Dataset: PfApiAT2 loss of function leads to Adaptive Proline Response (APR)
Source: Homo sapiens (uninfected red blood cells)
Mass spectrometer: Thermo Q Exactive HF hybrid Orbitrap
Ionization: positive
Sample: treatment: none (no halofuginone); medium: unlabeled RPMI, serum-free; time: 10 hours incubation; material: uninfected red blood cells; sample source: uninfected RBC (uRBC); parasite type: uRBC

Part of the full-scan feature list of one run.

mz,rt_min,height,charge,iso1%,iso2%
750.540,5.47,1.0e7,1,48,-
748.525,5.47,3.6e6,1,49,-
724.526,5.49,1.0e7,1,47,-
766.535,5.51,9.8e6,1,47,-
768.551,5.52,1.2e7,1,47,12
764.520,5.52,7.5e6,1,49,-
740.521,5.54,1.9e7,1,43,-
74.096,5.54,3.1e6,-,-,-
74.096,5.56,3.3e6,-,-,-
702.541,5.56,3.2e6,1,41,-
742.536,5.57,1.4e7,1,44,-
744.551,5.57,8.3e6,1,43,-
746.567,5.58,3.7e6,1,38,12
158.027,5.60,4.7e6,-,-,-
74.096,5.60,4.1e6,-,-,-
718.536,5.61,2.1e7,1,43,10
716.520,5.62,1.6e7,1,44,-
334.309,5.64,1.6e8,1,24,3
136.061,5.64,3.7e6,1,6,-
332.330,5.66,4.8e6,1,25,11
74.096,5.70,5.9e6,-,-,-
304.299,5.71,3.0e6,1,25,-
202.216,5.73,6.5e6,-,-,-
74.096,5.73,5.5e6,-,-,-
334.309,5.74,2.1e8,1,24,3
74.096,5.74,5.2e6,-,-,-
186.221,5.79,2.8e8,1,13,1
368.424,5.79,4.2e6,-,-,-
615.178,5.80,5.1e6,-,-,-
358.367,5.82,5.8e6,1,25,3
74.096,5.84,8.5e6,-,-,-
288.289,5.85,9.9e6,1,18,-
124.087,5.85,3.2e6,-,-,-
124.087,5.86,3.3e6,-,-,-
284.330,5.86,6.5e7,1,20,2
202.216,5.86,9.0e6,1,13,1
74.096,5.86,8.3e6,-,-,-
258.279,5.86,7.2e6,1,17,2
144.982,5.91,5.0e6,-,-,-
186.221,5.92,3.1e8,1,13,-
214.253,5.95,3.3e7,1,15,1
230.247,5.95,5.7e6,1,15,-
144.982,5.95,8.6e6,1,4,39
74.096,5.97,9.1e6,-,-,-
131.162,5.99,3.3e6,-,-,-
124.087,6.03,3.0e6,-,-,-
130.159,6.07,1.6e8,-,-,-
131.162,6.08,1.4e7,-,-,-
74.096,6.08,9.5e6,-,-,-
158.027,6.09,5.5e6,-,-,-
228.268,6.10,4.6e7,1,15,1
74.096,6.12,1.1e7,-,-,-
144.982,6.14,7.7e6,1,5,48
74.096,6.15,1.1e7,1,5,-
124.087,6.15,3.1e6,-,-,-
74.096,6.16,1.4e7,1,4,-
124.087,6.20,3.1e6,-,-,-
74.096,6.20,1.3e7,-,-,-
126.022,6.20,1.3e7,-,-,-
502.292,6.25,4.8e6,1,27,4
74.096,6.26,1.3e7,-,-,-
74.096,6.29,1.5e7,-,-,-
74.096,6.38,1.5e7,-,-,-
74.096,6.46,1.8e7,-,-,-
102.128,6.47,3.1e6,1,8,-
124.087,6.50,5.9e6,1,7,-
74.096,6.50,1.8e7,1,5,-
74.096,6.52,1.6e7,-,-,-
74.096,6.55,1.3e7,-,-,-
766.572,6.58,9.0e6,1,53,-
114.066,6.60,9.3e7,1,4,-
794.604,6.60,5.8e6,1,51,-
796.618,6.60,4.6e6,1,48,15
783.570,6.62,4.5e7,-,-,-
86.951,6.62,4.1e6,-,-,-
782.567,6.63,9.2e7,-,-,-
188.070,6.63,9.2e6,1,11,-
205.097,6.63,9.1e6,1,12,-
768.588,6.64,7.6e6,1,51,18
780.552,6.64,6.1e6,1,48,-
744.588,6.65,4.5e6,1,42,-
784.582,6.65,4.9e7,-,-,-
788.612,6.65,3.5e7,1,42,11
742.573,6.65,4.5e6,1,49,-
87.399,6.66,3.7e6,-,-,-
786.598,6.66,8.7e7,1,47,-
785.586,6.66,2.3e7,-,-,-
74.096,6.66,4.1e6,-,-,-
428.373,6.67,1.6e7,1,28,-
426.357,6.69,3.1e7,1,28,-
761.585,6.69,5.9e7,-,-,-
84.508,6.69,6.1e6,-,-,-
84.395,6.70,3.0e6,-,-,-
760.581,6.70,1.4e8,-,-,-
762.590,6.70,1.6e7,-,-,-
84.284,6.72,7.7e6,-,-,-
84.283,6.72,3.6e6,-,-,-
758.567,6.72,1.7e8,1,47,-
84.508,6.72,5.2e6,-,-,-
763.596,6.72,3.8e6,1,27,5
84.396,6.72,3.5e6,-,-,-
756.551,6.73,5.7e6,1,46,-
84.284,6.73,7.7e6,-,-,-
746.603,6.74,5.2e6,1,47,26
744.588,6.74,3.4e6,1,48,-
732.552,6.75,2.8e7,1,43,-
424.341,6.75,2.0e7,1,26,-
734.567,6.76,7.8e7,1,43,10
74.096,6.76,8.8e6,-,-,-
730.537,6.76,3.7e6,1,46,-
81.617,6.76,3.4e6,-,-,-
400.341,6.78,5.4e7,1,25,3
720.588,6.78,4.1e6,1,42,12
706.536,6.79,6.7e6,1,43,11
74.096,6.80,1.7e7,1,4,-
130.159,6.80,3.3e6,-,-,-
74.096,6.82,2.0e7,-,-,-
128.131,6.83,4.1e6,-,-,-
74.096,6.84,2.0e7,1,4,-
166.086,6.85,3.5e7,1,10,-
120.081,6.85,1.7e7,1,9,-
260.106,6.85,1.2e7,1,11,4
124.087,6.85,3.9e6,-,-,-
174.136,6.86,2.5e7,1,10,-
74.096,6.87,2.2e7,-,-,-
128.131,6.87,8.4e6,-,-,-
372.310,6.90,3.8e6,1,22,-
101.071,6.90,3.1e6,-,-,-
74.096,6.90,3.4e7,-,-,-
334.310,6.91,1.0e7,1,22,3
147.076,6.91,5.6e6,1,5,-
130.159,6.91,5.3e6,1,11,-
186.221,6.92,4.9e7,-,-,-
74.096,6.92,3.0e7,1,5,-
138.127,6.94,2.2e7,1,0,1
146.165,6.94,1.0e7,1,7,-
74.096,6.95,3.0e7,1,0,-
182.081,6.95,1.1e7,1,9,-
165.054,6.95,3.3e6,1,11,-
187.225,6.96,6.3e6,-,-,-
130.159,6.97,4.9e6,-,-,-
124.087,6.97,4.1e6,1,8,-
343.295,6.98,3.5e6,1,20,2
292.132,7.00,1.5e7,1,12,4
74.096,7.01,2.7e7,-,-,-
74.096,7.04,1.7e7,-,-,-
246.090,7.04,3.6e6,1,10,4
132.102,7.04,5.3e6,-,-,-
132.102,7.06,1.3e7,-,-,-
86.096,7.07,1.0e7,-,-,-
158.027,7.07,3.7e6,-,-,-
785.651,7.10,1.2e7,1,48,-
787.665,7.10,5.4e6,1,47,13
799.667,7.10,2.9e6,-,-,-
132.102,7.10,4.8e7,1,6,-
86.096,7.11,1.8e7,1,6,-
74.096,7.11,1.5e7,1,4,-
86.096,7.11,1.8e7,1,6,-
158.027,7.11,3.8e6,-,-,-
133.105,7.11,3.2e6,1,5,-
74.096,7.13,2.1e7,-,-,-
130.159,7.16,3.3e6,-,-,-
74.096,7.16,3.9e7,-,-,-
146.165,7.17,5.2e6,1,8,-
133.032,7.17,3.3e6,-,-,-
186.221,7.18,3.5e7,-,-,-
165.113,7.18,3.5e6,1,10,-
150.058,7.18,1.1e7,1,0,4
74.096,7.19,4.9e7,1,5,-
158.027,7.19,3.9e6,-,-,-
74.096,7.20,4.8e7,-,-,-
86.096,7.21,1.4e7,-,-,-
132.102,7.22,4.6e7,1,6,-
731.604,7.23,1.2e7,1,45,11
176.066,7.23,2.8e6,1,7,-
729.589,7.23,8.0e6,1,45,-
86.096,7.24,2.3e7,1,6,-
133.105,7.24,3.4e6,1,6,-
78.173,7.28,4.7e6,-,-,-
703.573,7.30,1.2e8,1,44,10
78.174,7.30,5.7e6,-,-,-
184.073,7.30,4.7e6,-,-,-
158.027,7.30,3.8e6,-,-,-
90.977,7.31,6.8e6,-,-,-
725.555,7.32,2.5e7,1,44,11
701.558,7.32,9.9e6,1,45,-
158.964,7.32,8.3e6,-,-,-
793.542,7.32,6.2e6,1,46,12
689.557,7.33,3.4e6,1,41,11
90.977,7.34,3.2e7,-,-,-
158.964,7.34,2.7e7,-,-,-
723.539,7.34,3.1e6,1,50,-
74.096,7.34,8.2e6,-,-,-
247.144,7.34,6.6e6,1,16,-
269.125,7.37,1.2e7,1,16,1
697.523,7.37,3.9e6,1,43,13
90.977,7.39,9.9e7,1,1,-
236.071,7.39,5.7e6,-,-,-
226.951,7.39,2.5e8,1,3,1
158.964,7.39,8.6e7,1,2,-
430.913,7.39,3.9e7,-,-,-
362.925,7.39,3.6e7,1,6,2
498.901,7.39,2.0e7,1,9,3
634.875,7.39,1.1e7,1,12,-
770.849,7.39,8.0e6,1,14,-
566.888,7.40,1.6e7,1,9,-
294.938,7.40,1.1e7,1,5,-
702.862,7.40,9.8e6,1,12,5
74.096,7.47,1.1e7,-,-,-
90.977,7.47,5.5e7,-,-,-
102.128,7.49,3.5e7,-,-,-
74.096,7.49,1.5e7,1,4,-
102.128,7.51,5.0e7,1,7,-
74.096,7.51,2.1e7,-,-,-
165.113,7.51,3.5e6,1,8,-
74.096,7.53,2.2e7,-,-,-
118.086,7.54,1.0e7,-,-,-
74.096,7.54,2.3e7,1,4,-
130.159,7.54,3.1e6,-,-,-
72.081,7.55,9.0e6,1,5,-
298.024,7.55,4.8e6,1,7,2
162.050,7.56,1.4e7,1,5,1
118.086,7.56,1.3e7,1,6,1
72.081,7.56,9.6e6,1,5,-
80.131,7.56,4.7e6,1,5,-
170.100,7.57,7.0e6,1,5,1
74.096,7.58,2.8e7,1,0,-
126.137,7.58,1.2e7,-,-,-
80.131,7.59,6.0e6,-,-,-
130.159,7.60,3.9e6,-,-,-
74.096,7.61,2.8e7,1,5,-
104.107,7.62,5.6e6,1,6,-
186.221,7.62,4.6e7,1,13,1
130.159,7.62,4.0e6,1,9,-
524.371,7.63,3.0e6,1,30,5
74.096,7.63,2.7e7,1,0,-
196.878,7.65,3.2e6,-,-,-
74.096,7.66,1.4e7,-,-,-
174.896,7.67,4.1e6,-,-,-
190.912,7.67,3.4e6,1,3,14
274.873,7.67,9.1e6,1,4,23
212.851,7.68,9.9e6,-,-,-
122.925,7.70,1.6e8,1,1,16
206.886,7.70,8.3e7,1,2,21
290.846,7.70,8.1e7,1,4,29
458.769,7.70,1.4e7,1,5,42
626.691,7.70,3.2e6,1,9,67
542.731,7.71,1.5e7,1,8,51
374.807,7.71,5.6e6,1,6,36
252.045,7.71,3.3e6,1,12,8
104.107,7.73,1.5e7,-,-,-
104.107,7.75,2.1e7,1,6,-
562.326,7.75,1.7e7,1,28,8
524.370,7.76,8.3e6,1,32,6
74.096,7.78,1.3e7,-,-,-
74.096,7.80,1.5e7,-,-,-
560.310,7.80,4.8e6,1,27,-
522.355,7.80,3.8e6,1,26,-
74.096,7.81,1.7e7,-,-,-
181.961,7.81,3.4e6,1,4,16
74.096,7.84,1.8e7,1,5,-
496.339,7.87,6.7e7,1,27,4
534.295,7.87,3.8e7,1,27,7
104.107,7.87,2.3e7,1,6,-
518.321,7.87,4.6e6,1,24,-
246.169,7.90,7.3e6,1,13,-
184.090,7.91,9.4e6,1,9,4
200.085,7.91,3.2e6,-,-,-
74.096,7.91,2.5e7,1,4,-
90.055,7.91,3.2e6,-,-,-
74.096,7.92,2.5e7,-,-,-
130.159,7.92,3.4e6,-,-,-
165.966,7.95,7.6e6,1,3,14
90.055,7.95,7.6e6,1,3,1
84.911,7.96,4.8e6,-,-,-
84.911,7.97,4.9e6,-,-,-
74.096,7.97,2.7e7,1,0,-
74.096,8.00,2.9e7,-,-,-
308.090,8.00,5.4e6,1,10,1
130.159,8.00,4.4e6,-,-,-
102.128,8.00,2.8e6,-,-,-
132.065,8.03,8.7e6,1,5,1
130.159,8.03,4.2e6,-,-,-
277.061,8.06,4.6e6,1,9,8
239.105,8.06,1.6e7,1,8,4
315.017,8.06,5.9e6,1,9,17
334.310,8.07,7.4e6,-,-,-
151.951,8.07,3.9e6,1,2,13
76.039,8.07,3.4e6,1,2,-
133.061,8.09,4.5e6,1,4,-
74.096,8.09,2.8e7,-,-,-
130.086,8.13,1.7e7,1,0,1
74.096,8.14,3.0e7,1,4,-
232.154,8.15,1.8e7,1,12,1
130.159,8.16,4.5e6,-,-,-
124.087,8.17,3.3e6,-,-,-
222.988,8.18,6.1e6,-,-,-
207.014,8.18,5.9e6,1,7,7
147.076,8.18,4.4e7,1,6,1
130.050,8.19,3.5e7,1,5,1
169.058,8.19,7.1e6,1,6,-
185.032,8.19,4.9e6,1,7,7
76.076,8.20,7.8e6,-,-,-
76.076,8.22,1.4e7,-,-,-
124.087,8.22,1.1e7,-,-,-
117.074,8.22,3.4e6,-,-,-
70.065,8.22,6.6e6,-,-,-
130.159,8.22,3.9e6,-,-,-
76.076,8.22,1.5e7,1,3,-
117.074,8.23,6.1e6,-,-,-
158.027,8.25,5.3e6,1,8,-
176.008,8.25,3.6e6,1,7,8
116.071,8.26,1.5e8,1,6,-
70.065,8.26,1.4e7,1,4,-
160.034,8.26,4.5e6,1,6,-
76.075,8.26,5.6e6,-,-,-
203.139,8.28,7.5e7,1,9,-
130.159,8.28,3.8e6,-,-,-
74.096,8.30,2.4e7,-,-,-
74.096,8.32,2.9e7,-,-,-
104.107,8.32,2.0e7,-,-,-
186.112,8.32,1.3e7,1,9,-
130.159,8.32,4.2e6,-,-,-
132.077,8.34,6.7e6,-,-,-
247.166,8.34,2.0e8,1,13,-
124.087,8.34,4.6e7,1,0,-
130.159,8.34,4.5e6,-,-,-
248.163,8.34,4.3e6,1,14,-
125.090,8.34,2.9e6,-,-,-
104.107,8.35,6.7e7,-,-,-
74.096,8.35,2.8e7,1,4,-
132.077,8.37,3.7e7,-,-,-
230.095,8.37,2.9e6,-,-,-
137.071,8.38,3.9e6,1,10,-
104.107,8.39,2.9e8,1,7,-
190.107,8.39,2.8e6,1,12,-
90.055,8.42,3.1e6,-,-,-
104.107,8.42,5.0e8,1,6,-
132.077,8.43,3.7e8,-,-,-
170.032,8.43,2.0e7,-,-,-
114.066,8.45,4.8e6,-,-,-
136.048,8.45,8.5e6,-,-,-
132.077,8.46,5.2e8,1,4,-
154.058,8.46,2.2e7,1,5,-
285.127,8.46,7.6e6,1,9,-
263.146,8.46,7.4e6,1,9,-
90.055,8.46,6.8e6,1,4,-
133.074,8.46,5.5e6,1,6,-
218.138,8.46,9.0e7,1,12,-
114.066,8.47,6.2e6,1,6,-
74.096,8.47,2.2e7,-,-,-
170.032,8.48,2.5e7,1,5,7
176.103,8.50,4.8e6,1,8,-
159.076,8.50,3.8e6,1,9,-
74.096,8.50,2.6e7,-,-,-
133.080,8.50,5.3e6,-,-,-
130.159,8.51,4.3e6,-,-,-
160.133,8.51,1.9e8,1,8,-
130.159,8.52,4.7e6,-,-,-
74.096,8.54,3.5e7,-,-,-
102.128,8.55,2.9e6,-,-,-
160.097,8.56,1.4e8,1,7,1
198.052,8.56,2.0e7,-,-,-
219.145,8.56,8.7e6,-,-,-
357.141,8.56,4.1e6,1,15,-
341.167,8.56,3.7e6,1,15,-
182.079,8.57,3.4e6,1,7,-
74.096,8.57,3.2e7,1,5,-
74.096,8.58,3.3e7,-,-,-
132.077,8.60,3.0e6,-,-,-
74.096,8.61,3.5e7,-,-,-
74.096,8.64,3.6e7,-,-,-
74.096,8.65,3.7e7,1,5,-
74.096,8.68,3.4e7,-,-,-
104.107,8.68,3.0e6,-,-,-
262.128,8.69,1.1e7,1,11,1
130.086,8.71,4.4e6,-,-,-
104.107,8.71,3.3e6,-,-,-
130.159,8.71,6.2e6,-,-,-
130.017,8.72,3.4e6,1,5,-
151.035,8.73,4.2e7,1,4,14
74.096,8.73,3.7e7,-,-,-
128.019,8.73,2.4e7,1,12,1
241.999,8.73,6.2e6,-,-,-
152.036,8.73,4.9e6,-,-,-
110.009,8.74,1.9e7,1,11,14
130.159,8.74,5.8e6,-,-,-
265.015,8.74,4.5e6,1,23,30
169.046,8.74,3.7e6,1,4,15
102.128,8.74,2.9e6,-,-,-
202.144,8.74,2.9e6,1,11,-
74.096,8.75,3.1e7,-,-,-
129.066,8.76,1.0e7,1,5,-
172.133,8.76,1.6e7,1,10,-
130.086,8.77,2.8e7,1,6,1
176.128,8.77,1.2e7,1,8,-
158.027,8.79,6.4e6,-,-,-
242.078,8.79,4.0e6,-,-,-
146.117,8.80,6.1e6,-,-,-
204.123,8.81,7.7e8,1,10,1
